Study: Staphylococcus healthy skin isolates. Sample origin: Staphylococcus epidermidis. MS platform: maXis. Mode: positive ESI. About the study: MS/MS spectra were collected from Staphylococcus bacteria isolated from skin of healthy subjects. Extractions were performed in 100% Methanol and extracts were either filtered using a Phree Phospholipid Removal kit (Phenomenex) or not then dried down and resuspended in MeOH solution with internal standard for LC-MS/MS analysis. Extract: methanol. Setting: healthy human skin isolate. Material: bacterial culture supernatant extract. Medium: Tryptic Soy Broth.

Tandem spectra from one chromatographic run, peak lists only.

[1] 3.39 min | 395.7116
86.096 Th, 24
110.072 Th, 21
120.082 Th, 34
136.077 Th, 27
217.137 Th, 38
229.158 Th, 100
230.158 Th, 21
233.131 Th, 21
237.136 Th, 31
245.129 Th, 34
257.133 Th, 15
261.124 Th, 56
262.130 Th, 19
302.154 Th, 24

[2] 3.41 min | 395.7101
116.072 Th, 12
120.081 Th, 11
209.138 Th, 9
217.134 Th, 11
229.114 Th, 8
229.157 Th, 100
230.160 Th, 24
234.140 Th, 13
237.133 Th, 26
245.135 Th, 22
251.150 Th, 9
261.123 Th, 13
302.148 Th, 13
350.228 Th, 12

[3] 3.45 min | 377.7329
102.058 Th, 7
116.071 Th, 12
183.146 Th, 9
195.143 Th, 7
197.128 Th, 19
217.136 Th, 12
225.171 Th, 10
229.155 Th, 100
230.157 Th, 9
263.138 Th, 8
282.188 Th, 14
290.131 Th, 14
296.197 Th, 9
360.198 Th, 7

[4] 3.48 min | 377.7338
116.073 Th, 21
173.107 Th, 12
208.141 Th, 16
225.177 Th, 28
229.155 Th, 100
237.175 Th, 22
268.212 Th, 13
282.199 Th, 14
297.190 Th, 14
300.157 Th, 21
312.184 Th, 19
318.125 Th, 15
356.069 Th, 13
376.220 Th, 13

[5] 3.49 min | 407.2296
137.112 Th, 5
165.106 Th, 15
169.132 Th, 9
193.097 Th, 47
194.098 Th, 4
197.124 Th, 4
215.140 Th, 100
216.142 Th, 12
229.152 Th, 5
361.221 Th, 8
380.145 Th, 6

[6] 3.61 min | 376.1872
116.073 Th, 52
132.097 Th, 38
158.064 Th, 42
169.072 Th, 37
169.135 Th, 51
195.156 Th, 39
200.110 Th, 45
229.130 Th, 53
229.154 Th, 100
274.158 Th, 38
330.191 Th, 41
358.173 Th, 42
358.209 Th, 36
362.225 Th, 40

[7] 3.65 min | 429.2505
98.024 Th, 26
116.067 Th, 48
183.147 Th, 26
213.067 Th, 26
216.128 Th, 28
229.156 Th, 85
230.156 Th, 27
232.174 Th, 24
244.120 Th, 30
267.147 Th, 30
296.104 Th, 65
298.182 Th, 78
316.163 Th, 47
429.248 Th, 100

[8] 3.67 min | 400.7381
110.071 Th, 9
116.072 Th, 100
117.077 Th, 9
118.083 Th, 12
166.076 Th, 6
175.108 Th, 8
183.142 Th, 11
229.153 Th, 16
243.128 Th, 5
329.709 Th, 4
334.167 Th, 5
362.181 Th, 13
363.199 Th, 6
376.209 Th, 6

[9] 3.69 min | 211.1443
98.058 Th, 7
115.068 Th, 5
149.059 Th, 10
155.158 Th, 6
166.126 Th, 9
166.160 Th, 6
183.148 Th, 25
211.147 Th, 100

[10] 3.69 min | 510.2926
116.072 Th, 20
199.143 Th, 12
211.145 Th, 7
221.070 Th, 6
229.158 Th, 13
245.112 Th, 9
254.152 Th, 9
282.104 Th, 9
282.145 Th, 100
395.136 Th, 9
395.233 Th, 66
396.230 Th, 12
397.217 Th, 6
510.292 Th, 22

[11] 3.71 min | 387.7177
86.101 Th, 13
186.095 Th, 11
197.105 Th, 26
215.117 Th, 21
229.047 Th, 10
229.111 Th, 11
229.156 Th, 100
232.103 Th, 12
245.143 Th, 11
257.146 Th, 29
285.133 Th, 27
302.162 Th, 40
381.184 Th, 12
386.161 Th, 17

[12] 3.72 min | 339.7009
86.098 Th, 5
87.046 Th, 5
105.035 Th, 12
116.072 Th, 100
166.085 Th, 11
183.148 Th, 6
185.108 Th, 13
195.095 Th, 7
212.118 Th, 63
213.124 Th, 6
240.105 Th, 5
257.244 Th, 5
325.206 Th, 14
326.191 Th, 6

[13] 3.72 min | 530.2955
116.069 Th, 24
155.084 Th, 15
182.100 Th, 6
194.093 Th, 6
195.113 Th, 8
215.138 Th, 11
229.158 Th, 100
230.150 Th, 18
245.111 Th, 11
246.117 Th, 10
328.161 Th, 6
428.227 Th, 6
435.222 Th, 7
530.297 Th, 43

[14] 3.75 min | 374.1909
91.060 Th, 13
116.073 Th, 96
174.129 Th, 100
217.139 Th, 10
231.118 Th, 13
231.150 Th, 41
232.154 Th, 10
233.141 Th, 16
252.137 Th, 11
259.141 Th, 24
261.126 Th, 13
263.140 Th, 80
277.160 Th, 15
279.154 Th, 13

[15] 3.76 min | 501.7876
116.069 Th, 14
178.138 Th, 15
183.150 Th, 14
185.169 Th, 24
195.115 Th, 18
197.080 Th, 13
199.150 Th, 16
213.154 Th, 29
217.135 Th, 21
229.154 Th, 100
230.160 Th, 36
245.134 Th, 13
264.175 Th, 13
384.231 Th, 12

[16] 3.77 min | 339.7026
116.047 Th, 17
116.073 Th, 89
117.067 Th, 19
183.148 Th, 10
185.111 Th, 11
195.071 Th, 10
212.120 Th, 100
229.152 Th, 11
257.134 Th, 10
280.183 Th, 18
294.081 Th, 10
325.196 Th, 15
326.203 Th, 10
336.161 Th, 11

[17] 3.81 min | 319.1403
108.056 Th, 5
131.053 Th, 6
144.047 Th, 4
146.029 Th, 3
163.062 Th, 6
164.046 Th, 6
203.131 Th, 3
231.121 Th, 25
232.127 Th, 4
233.107 Th, 4
233.137 Th, 5
272.091 Th, 4
277.130 Th, 43
319.138 Th, 100

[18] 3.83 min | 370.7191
112.110 Th, 13
147.062 Th, 18
160.112 Th, 52
174.132 Th, 15
196.130 Th, 15
234.151 Th, 10
244.131 Th, 100
246.104 Th, 11
273.199 Th, 89
274.200 Th, 10
295.188 Th, 10
301.195 Th, 58
302.200 Th, 10
349.686 Th, 12

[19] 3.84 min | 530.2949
116.071 Th, 18
120.084 Th, 32
129.105 Th, 17
171.111 Th, 14
227.118 Th, 16
228.138 Th, 33
229.157 Th, 100
230.169 Th, 17
235.147 Th, 14
253.118 Th, 22
263.140 Th, 25
313.225 Th, 35
328.214 Th, 14
530.301 Th, 93

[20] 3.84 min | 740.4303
183.152 Th, 29
195.109 Th, 20
199.112 Th, 21
211.144 Th, 18
229.156 Th, 61
230.113 Th, 25
244.130 Th, 100
245.128 Th, 48
273.195 Th, 28
301.193 Th, 62
344.180 Th, 47
440.249 Th, 44
498.316 Th, 19
738.406 Th, 22

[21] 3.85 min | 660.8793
197.129 Th, 32
227.100 Th, 23
228.106 Th, 19
229.154 Th, 49
230.113 Th, 52
245.115 Th, 62
261.131 Th, 18
326.202 Th, 19
342.183 Th, 19
344.183 Th, 100
345.187 Th, 40
376.189 Th, 35
395.269 Th, 20
659.344 Th, 23

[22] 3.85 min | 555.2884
120.080 Th, 68
200.141 Th, 30
215.139 Th, 39
217.132 Th, 25
219.148 Th, 32
223.109 Th, 91
229.154 Th, 52
236.142 Th, 63
244.133 Th, 23
245.133 Th, 24
247.141 Th, 46
264.135 Th, 100
318.179 Th, 23
553.325 Th, 24

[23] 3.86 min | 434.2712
116.072 Th, 15
132.101 Th, 46
169.132 Th, 43
197.130 Th, 43
229.149 Th, 12
259.154 Th, 12
279.175 Th, 10
296.198 Th, 100
367.273 Th, 16
393.251 Th, 31
395.240 Th, 15
395.271 Th, 78
396.266 Th, 11
434.270 Th, 16

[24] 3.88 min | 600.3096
116.072 Th, 31
211.143 Th, 26
229.153 Th, 79
230.114 Th, 46
245.143 Th, 29
247.119 Th, 100
248.121 Th, 26
275.116 Th, 59
326.210 Th, 41
360.195 Th, 34
372.167 Th, 74
485.253 Th, 81
486.254 Th, 26
600.309 Th, 73

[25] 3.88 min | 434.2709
106.052 Th, 33
116.068 Th, 61
120.081 Th, 61
132.102 Th, 56
169.131 Th, 100
197.131 Th, 80
230.116 Th, 27
266.184 Th, 27
296.202 Th, 41
297.208 Th, 37
298.200 Th, 34
367.260 Th, 39
392.262 Th, 27
395.266 Th, 80

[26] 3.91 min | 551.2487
107.053 Th, 15
116.066 Th, 30
183.150 Th, 19
215.143 Th, 30
217.142 Th, 22
229.158 Th, 100
230.112 Th, 42
245.114 Th, 24
245.134 Th, 36
280.146 Th, 19
326.208 Th, 46
395.256 Th, 18
423.237 Th, 18
551.250 Th, 41

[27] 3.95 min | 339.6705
116.073 Th, 72
117.071 Th, 10
183.116 Th, 10
183.146 Th, 10
185.047 Th, 16
243.141 Th, 11
257.074 Th, 10
258.068 Th, 32
259.074 Th, 11
307.121 Th, 12
308.137 Th, 11
325.144 Th, 100
326.134 Th, 17
327.145 Th, 10

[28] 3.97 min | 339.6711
116.072 Th, 100
117.079 Th, 17
183.151 Th, 25
205.136 Th, 14
207.081 Th, 18
230.076 Th, 17
231.122 Th, 23
235.117 Th, 15
258.062 Th, 38
259.080 Th, 15
276.167 Th, 16
294.096 Th, 17
325.138 Th, 95
326.137 Th, 45

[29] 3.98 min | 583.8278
118.086 Th, 47
185.162 Th, 31
195.110 Th, 31
211.146 Th, 29
229.156 Th, 74
231.127 Th, 32
245.130 Th, 41
264.147 Th, 28
326.206 Th, 58
342.181 Th, 30
344.181 Th, 79
356.165 Th, 32
360.194 Th, 100
427.251 Th, 28

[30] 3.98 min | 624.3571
116.070 Th, 9
229.155 Th, 36
230.169 Th, 7
266.128 Th, 5
283.131 Th, 6
290.923 Th, 4
331.945 Th, 4
540.002 Th, 5
622.030 Th, 100

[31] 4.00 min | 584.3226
116.070 Th, 12
183.151 Th, 36
211.144 Th, 63
229.153 Th, 17
231.127 Th, 46
232.111 Th, 11
259.121 Th, 20
260.124 Th, 11
326.208 Th, 100
344.187 Th, 13
356.177 Th, 31
360.191 Th, 20
469.255 Th, 38
470.253 Th, 10

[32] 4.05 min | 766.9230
116.063 Th, 33
169.094 Th, 34
229.160 Th, 63
230.109 Th, 65
244.115 Th, 35
342.180 Th, 46
344.181 Th, 100
409.209 Th, 74
410.189 Th, 32
455.268 Th, 37
583.324 Th, 80
584.334 Th, 52
594.335 Th, 33
607.338 Th, 43

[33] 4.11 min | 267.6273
90.051 Th, 46
110.070 Th, 68
115.076 Th, 23
156.065 Th, 22
167.060 Th, 100
178.133 Th, 37
185.070 Th, 97
186.068 Th, 26
212.078 Th, 25
221.103 Th, 26
221.137 Th, 26
223.108 Th, 36
223.159 Th, 30
262.125 Th, 25

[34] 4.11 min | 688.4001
183.153 Th, 27
195.115 Th, 22
211.145 Th, 33
229.156 Th, 20
230.115 Th, 23
244.132 Th, 17
245.121 Th, 20
250.120 Th, 72
344.181 Th, 48
363.208 Th, 33
460.254 Th, 18
573.341 Th, 23
583.330 Th, 19
688.403 Th, 100

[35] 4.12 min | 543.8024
116.071 Th, 100
183.151 Th, 9
219.074 Th, 7
227.128 Th, 9
229.156 Th, 36
230.159 Th, 7
233.141 Th, 25
239.119 Th, 6
261.129 Th, 9
315.202 Th, 11
344.194 Th, 6
358.186 Th, 8
501.279 Th, 7
505.254 Th, 12

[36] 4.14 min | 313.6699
86.097 Th, 7
116.073 Th, 60
117.077 Th, 9
160.042 Th, 12
178.065 Th, 24
183.152 Th, 13
205.067 Th, 6
206.057 Th, 15
273.093 Th, 8
273.135 Th, 100
274.137 Th, 20
275.140 Th, 12
301.130 Th, 53
302.133 Th, 10

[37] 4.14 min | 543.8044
116.072 Th, 100
117.075 Th, 10
136.077 Th, 11
183.146 Th, 13
207.112 Th, 9
208.111 Th, 11
215.139 Th, 10
217.126 Th, 14
229.157 Th, 28
233.139 Th, 19
358.191 Th, 14
365.183 Th, 10
396.722 Th, 10
533.261 Th, 16

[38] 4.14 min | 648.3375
183.109 Th, 14
183.154 Th, 15
211.147 Th, 15
215.136 Th, 17
226.122 Th, 18
229.154 Th, 100
244.132 Th, 25
295.118 Th, 97
306.161 Th, 14
315.166 Th, 21
376.147 Th, 16
438.182 Th, 21
505.248 Th, 24
551.254 Th, 30

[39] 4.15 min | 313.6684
86.096 Th, 9
116.073 Th, 100
160.054 Th, 6
178.063 Th, 4
183.149 Th, 10
194.121 Th, 4
200.170 Th, 9
206.057 Th, 12
211.140 Th, 4
273.136 Th, 82
274.139 Th, 24
301.130 Th, 71
302.131 Th, 8

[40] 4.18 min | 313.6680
95.080 Th, 12
116.071 Th, 86
117.074 Th, 13
170.022 Th, 12
173.125 Th, 13
188.051 Th, 15
206.060 Th, 24
273.106 Th, 16
273.135 Th, 100
274.129 Th, 21
277.159 Th, 14
289.111 Th, 13
301.133 Th, 69
302.135 Th, 20

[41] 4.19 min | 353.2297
101.075 Th, 14
116.073 Th, 10
173.094 Th, 7
173.126 Th, 8
179.117 Th, 17
193.132 Th, 7
235.110 Th, 18
236.116 Th, 7
242.160 Th, 9
307.158 Th, 8
320.173 Th, 8
329.332 Th, 10
351.216 Th, 19
353.225 Th, 100

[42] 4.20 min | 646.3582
116.075 Th, 12
183.144 Th, 13
229.146 Th, 15
230.111 Th, 14
245.118 Th, 21
259.181 Th, 16
263.132 Th, 21
287.177 Th, 18
348.193 Th, 15
360.192 Th, 100
361.180 Th, 15
461.279 Th, 12
532.267 Th, 22
646.355 Th, 32

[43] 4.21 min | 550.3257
147.114 Th, 28
228.132 Th, 49
229.157 Th, 25
230.114 Th, 36
245.135 Th, 39
256.072 Th, 27
260.198 Th, 51
274.086 Th, 75
326.204 Th, 23
341.216 Th, 36
359.173 Th, 52
387.171 Th, 100
389.176 Th, 20
500.256 Th, 54

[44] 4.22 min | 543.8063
86.098 Th, 4
116.072 Th, 100
118.073 Th, 4
165.073 Th, 4
217.130 Th, 6
229.118 Th, 6
229.156 Th, 25
233.141 Th, 14
261.132 Th, 13
365.167 Th, 6
403.130 Th, 6
424.480 Th, 10
480.278 Th, 5
542.262 Th, 5

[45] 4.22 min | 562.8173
118.087 Th, 26
171.148 Th, 17
193.098 Th, 17
226.115 Th, 15
227.101 Th, 21
228.111 Th, 19
229.151 Th, 55
230.111 Th, 29
231.113 Th, 16
243.123 Th, 20
245.111 Th, 29
344.182 Th, 100
427.270 Th, 15
455.271 Th, 20

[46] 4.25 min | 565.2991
118.089 Th, 15
171.150 Th, 14
193.096 Th, 24
199.115 Th, 13
221.097 Th, 22
222.095 Th, 10
226.117 Th, 13
227.104 Th, 19
229.159 Th, 14
230.113 Th, 100
231.113 Th, 11
344.179 Th, 16
446.213 Th, 12
456.259 Th, 10

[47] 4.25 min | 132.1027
86.097 Th, 20
132.100 Th, 100

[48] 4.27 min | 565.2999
171.150 Th, 20
193.096 Th, 28
217.133 Th, 14
221.092 Th, 42
226.117 Th, 27
227.110 Th, 16
229.157 Th, 38
230.112 Th, 100
231.081 Th, 13
242.157 Th, 12
245.125 Th, 26
318.147 Th, 16
344.184 Th, 34
468.246 Th, 13

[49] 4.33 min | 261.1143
120.080 Th, 14
154.079 Th, 12
219.087 Th, 14
225.193 Th, 26
239.191 Th, 6
243.075 Th, 12
261.114 Th, 100

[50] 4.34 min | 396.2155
183.144 Th, 17
194.119 Th, 16
212.058 Th, 18
229.152 Th, 100
230.163 Th, 30
253.140 Th, 19
258.069 Th, 57
259.071 Th, 17
316.144 Th, 17
325.137 Th, 84
326.154 Th, 22
353.139 Th, 42
362.227 Th, 16
394.174 Th, 18

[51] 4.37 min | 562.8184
171.153 Th, 25
199.146 Th, 33
215.076 Th, 18
220.113 Th, 19
227.110 Th, 33
228.108 Th, 19
229.150 Th, 51
236.129 Th, 21
245.116 Th, 28
343.183 Th, 20
344.184 Th, 100
345.180 Th, 21
444.103 Th, 21
472.241 Th, 20

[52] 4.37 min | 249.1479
124.088 Th, 50
181.079 Th, 100

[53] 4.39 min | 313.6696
86.098 Th, 14
116.073 Th, 100
183.152 Th, 17
188.044 Th, 32
189.054 Th, 6
206.058 Th, 13
207.064 Th, 8
211.146 Th, 7
231.124 Th, 9
232.127 Th, 5
273.138 Th, 86
274.135 Th, 16
301.130 Th, 59
302.132 Th, 6

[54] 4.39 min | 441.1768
138.080 Th, 9
167.064 Th, 13
185.072 Th, 8
213.077 Th, 16
248.115 Th, 13
249.223 Th, 8
266.132 Th, 100
267.107 Th, 19
267.131 Th, 21
294.127 Th, 28
296.106 Th, 13
332.663 Th, 16
439.296 Th, 8
441.179 Th, 46

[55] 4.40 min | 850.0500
116.074 Th, 7
183.153 Th, 12
212.913 Th, 8
215.136 Th, 9
229.143 Th, 16
245.946 Th, 10
388.198 Th, 7
451.956 Th, 8
523.944 Th, 7
675.969 Th, 14
807.919 Th, 13
807.999 Th, 100
808.998 Th, 30
850.053 Th, 41

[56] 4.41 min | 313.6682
86.098 Th, 8
116.071 Th, 66
117.072 Th, 7
183.151 Th, 6
188.046 Th, 7
189.048 Th, 7
206.054 Th, 7
231.050 Th, 5
231.085 Th, 6
231.129 Th, 11
273.135 Th, 100
274.136 Th, 17
301.129 Th, 47
302.132 Th, 8

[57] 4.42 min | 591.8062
101.072 Th, 18
116.067 Th, 14
136.079 Th, 9
226.121 Th, 9
229.128 Th, 10
239.129 Th, 9
245.116 Th, 100
246.110 Th, 18
284.112 Th, 14
306.184 Th, 10
327.817 Th, 9
342.186 Th, 20
454.297 Th, 9
583.325 Th, 9

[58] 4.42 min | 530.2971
155.079 Th, 26
183.148 Th, 30
200.064 Th, 20
222.056 Th, 20
229.156 Th, 95
250.077 Th, 20
272.157 Th, 26
297.082 Th, 26
302.155 Th, 33
315.135 Th, 26
370.188 Th, 21
381.240 Th, 19
493.254 Th, 26
530.298 Th, 100

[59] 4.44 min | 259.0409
109.108 Th, 6
119.033 Th, 7
141.000 Th, 15
144.104 Th, 9
145.119 Th, 8
149.138 Th, 5
180.951 Th, 5
218.996 Th, 9
219.048 Th, 100
220.053 Th, 10
234.995 Th, 7
237.063 Th, 7

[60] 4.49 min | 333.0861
163.112 Th, 14
183.118 Th, 19
187.144 Th, 13
188.047 Th, 12
201.136 Th, 12
218.121 Th, 8
258.084 Th, 29
260.092 Th, 14
269.053 Th, 13
279.167 Th, 10
287.076 Th, 28
305.070 Th, 14
305.098 Th, 24
333.091 Th, 100

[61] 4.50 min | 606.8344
199.109 Th, 9
227.102 Th, 12
229.125 Th, 10
230.112 Th, 9
245.118 Th, 13
259.182 Th, 17
287.181 Th, 8
326.175 Th, 13
342.182 Th, 15
344.183 Th, 100
345.187 Th, 23
583.320 Th, 27
584.321 Th, 9
604.305 Th, 11

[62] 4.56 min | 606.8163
136.077 Th, 29
183.144 Th, 15
227.109 Th, 11
230.055 Th, 11
230.115 Th, 100
231.109 Th, 30
245.131 Th, 14
252.133 Th, 15
337.223 Th, 18
338.218 Th, 15
365.222 Th, 19
472.243 Th, 12
519.290 Th, 14
594.345 Th, 11

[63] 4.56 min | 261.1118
98.064 Th, 11
107.048 Th, 14
136.076 Th, 26
140.083 Th, 9
156.145 Th, 14
162.065 Th, 8
198.185 Th, 14
204.988 Th, 9
219.048 Th, 20
261.114 Th, 100

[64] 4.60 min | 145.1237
102.066 Th, 6
103.077 Th, 24
118.064 Th, 6
145.125 Th, 100

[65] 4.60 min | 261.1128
136.063 Th, 18
157.126 Th, 20
161.077 Th, 17
200.038 Th, 14
219.051 Th, 18
219.115 Th, 13
242.281 Th, 10
261.112 Th, 100

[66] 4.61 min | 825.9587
229.160 Th, 20
237.141 Th, 18
243.900 Th, 14
252.154 Th, 22
270.109 Th, 15
284.135 Th, 17
287.192 Th, 14
293.110 Th, 15
341.092 Th, 18
378.112 Th, 16
410.214 Th, 15
559.940 Th, 30
588.245 Th, 16
825.968 Th, 100

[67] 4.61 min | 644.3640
164.904 Th, 24
183.161 Th, 26
215.140 Th, 26
229.155 Th, 70
232.158 Th, 25
321.139 Th, 41
340.228 Th, 30
342.180 Th, 34
344.177 Th, 37
388.243 Th, 35
417.956 Th, 26
462.296 Th, 25
531.274 Th, 56
644.357 Th, 100

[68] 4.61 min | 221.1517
142.002 Th, 9
163.027 Th, 17
215.030 Th, 8
221.153 Th, 100

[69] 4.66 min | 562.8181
118.068 Th, 31
171.151 Th, 23
175.051 Th, 22
199.148 Th, 24
229.153 Th, 100
252.122 Th, 29
265.175 Th, 25
280.140 Th, 24
295.176 Th, 25
296.164 Th, 33
310.926 Th, 22
344.122 Th, 23
344.176 Th, 62
464.751 Th, 24

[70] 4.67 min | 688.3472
183.144 Th, 25
211.148 Th, 46
222.061 Th, 21
229.156 Th, 51
230.123 Th, 21
268.076 Th, 50
326.212 Th, 67
327.224 Th, 23
335.144 Th, 100
336.150 Th, 18
419.281 Th, 20
440.244 Th, 18
461.198 Th, 19
573.270 Th, 61

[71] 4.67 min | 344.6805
116.071 Th, 100
117.072 Th, 27
118.084 Th, 20
132.098 Th, 18
133.111 Th, 19
198.157 Th, 26
214.986 Th, 23
229.056 Th, 20
229.137 Th, 22
238.976 Th, 21
240.082 Th, 42
245.081 Th, 19
335.153 Th, 58
343.152 Th, 23

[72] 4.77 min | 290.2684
109.101 Th, 10
171.098 Th, 9
218.123 Th, 8
223.163 Th, 9
231.109 Th, 9
235.078 Th, 9
242.250 Th, 15
243.248 Th, 11
251.119 Th, 11
251.161 Th, 14
254.242 Th, 9
269.033 Th, 10
272.274 Th, 9
290.269 Th, 100

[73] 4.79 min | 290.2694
110.075 Th, 35
110.099 Th, 8
116.069 Th, 18
123.081 Th, 11
178.980 Th, 13
229.178 Th, 18
242.248 Th, 24
244.034 Th, 32
246.180 Th, 24
251.142 Th, 12
251.165 Th, 20
272.250 Th, 16
273.175 Th, 18
290.270 Th, 100

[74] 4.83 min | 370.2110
86.097 Th, 16
87.103 Th, 14
129.056 Th, 11
132.099 Th, 12
156.977 Th, 10
184.152 Th, 10
211.144 Th, 14
229.122 Th, 10
229.156 Th, 100
230.165 Th, 15
273.131 Th, 35
274.137 Th, 8
301.124 Th, 32
343.212 Th, 9

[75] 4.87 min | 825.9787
212.106 Th, 65
230.090 Th, 64
244.132 Th, 64
282.108 Th, 66
340.934 Th, 100
354.179 Th, 71
359.906 Th, 86
396.198 Th, 71
406.035 Th, 71
416.092 Th, 65
427.273 Th, 66
447.903 Th, 66
743.332 Th, 75
765.001 Th, 84

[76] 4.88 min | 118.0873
117.050 Th, 5
118.062 Th, 22
118.085 Th, 100

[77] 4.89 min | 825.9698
163.100 Th, 20
181.060 Th, 15
211.969 Th, 17
245.896 Th, 29
263.135 Th, 17
279.169 Th, 17
360.201 Th, 15
411.365 Th, 16
425.159 Th, 25
491.048 Th, 18
629.044 Th, 17
693.946 Th, 24
735.402 Th, 15
825.977 Th, 100

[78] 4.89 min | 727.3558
107.052 Th, 22
183.150 Th, 51
211.144 Th, 35
261.079 Th, 62
279.088 Th, 28
289.072 Th, 25
326.211 Th, 84
356.154 Th, 28
374.166 Th, 100
375.170 Th, 42
402.144 Th, 24
612.278 Th, 54
613.288 Th, 28
727.347 Th, 61

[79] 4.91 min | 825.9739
221.075 Th, 11
244.132 Th, 26
247.138 Th, 13
254.947 Th, 12
337.890 Th, 25
364.149 Th, 13
387.255 Th, 13
447.899 Th, 13
456.373 Th, 12
578.220 Th, 12
603.873 Th, 13
633.013 Th, 18
820.961 Th, 12
825.970 Th, 100

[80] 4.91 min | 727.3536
159.115 Th, 19
183.153 Th, 23
211.144 Th, 27
261.079 Th, 75
275.117 Th, 19
326.209 Th, 45
374.164 Th, 100
375.172 Th, 35
402.171 Th, 36
408.143 Th, 21
518.269 Th, 19
612.303 Th, 28
613.307 Th, 19
727.351 Th, 49

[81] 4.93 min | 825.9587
245.894 Th, 21
259.089 Th, 28
261.900 Th, 21
307.051 Th, 22
372.183 Th, 24
380.244 Th, 20
429.205 Th, 22
456.345 Th, 25
457.263 Th, 27
539.275 Th, 20
581.939 Th, 32
582.947 Th, 21
744.315 Th, 23
825.955 Th, 100

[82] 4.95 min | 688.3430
183.147 Th, 24
211.144 Th, 59
250.062 Th, 24
268.072 Th, 65
326.209 Th, 100
327.212 Th, 20
335.150 Th, 77
363.147 Th, 33
364.152 Th, 9
460.200 Th, 20
461.202 Th, 7
573.285 Th, 43
574.284 Th, 11
688.338 Th, 15

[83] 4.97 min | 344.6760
101.065 Th, 19
116.039 Th, 13
116.054 Th, 17
116.072 Th, 70
184.146 Th, 14
191.061 Th, 17
198.800 Th, 13
217.104 Th, 16
251.049 Th, 14
267.103 Th, 16
293.103 Th, 20
335.153 Th, 100
336.116 Th, 16
336.162 Th, 33

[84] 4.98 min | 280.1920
123.083 Th, 8
141.122 Th, 3
149.027 Th, 8
197.129 Th, 14
206.086 Th, 13
219.102 Th, 9
240.053 Th, 12
241.082 Th, 9
261.075 Th, 11
262.791 Th, 3
276.083 Th, 9
280.190 Th, 100

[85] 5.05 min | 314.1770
132.101 Th, 8
185.081 Th, 13
236.065 Th, 9
253.160 Th, 4
267.163 Th, 10
271.093 Th, 9
279.244 Th, 11
289.105 Th, 10
295.056 Th, 7
295.082 Th, 8
295.213 Th, 8
303.052 Th, 9
312.314 Th, 7
314.174 Th, 100

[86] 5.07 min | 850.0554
155.985 Th, 9
215.138 Th, 10
230.115 Th, 14
289.120 Th, 10
431.951 Th, 14
675.980 Th, 9
754.391 Th, 9
765.940 Th, 9
807.999 Th, 100
808.980 Th, 26
809.031 Th, 9
810.028 Th, 9
847.351 Th, 11
850.044 Th, 67

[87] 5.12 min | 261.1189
164.934 Th, 30
221.049 Th, 8
234.134 Th, 27
259.239 Th, 21
261.122 Th, 100

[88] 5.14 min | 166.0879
84.961 Th, 13
103.053 Th, 14
120.081 Th, 25
123.101 Th, 19
142.970 Th, 17
162.010 Th, 16
164.013 Th, 15
166.090 Th, 100

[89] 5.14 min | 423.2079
143.070 Th, 15
173.129 Th, 20
185.048 Th, 17
197.066 Th, 15
204.078 Th, 16
280.148 Th, 100
281.145 Th, 22
308.137 Th, 41
309.105 Th, 16
309.143 Th, 26
361.089 Th, 15
388.171 Th, 18
404.724 Th, 16
421.143 Th, 14

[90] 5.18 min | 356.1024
155.066 Th, 27
159.078 Th, 25
169.136 Th, 18
185.011 Th, 16
207.081 Th, 19
254.090 Th, 23
255.095 Th, 18
281.086 Th, 30
282.106 Th, 51
309.046 Th, 17
310.100 Th, 100
311.100 Th, 47
328.120 Th, 15
329.120 Th, 29

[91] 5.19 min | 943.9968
226.124 Th, 14
229.158 Th, 16
266.996 Th, 13
286.089 Th, 21
362.898 Th, 16
363.173 Th, 14
370.199 Th, 24
394.763 Th, 16
427.242 Th, 18
453.166 Th, 13
672.979 Th, 13
695.860 Th, 14
743.321 Th, 16
944.001 Th, 100
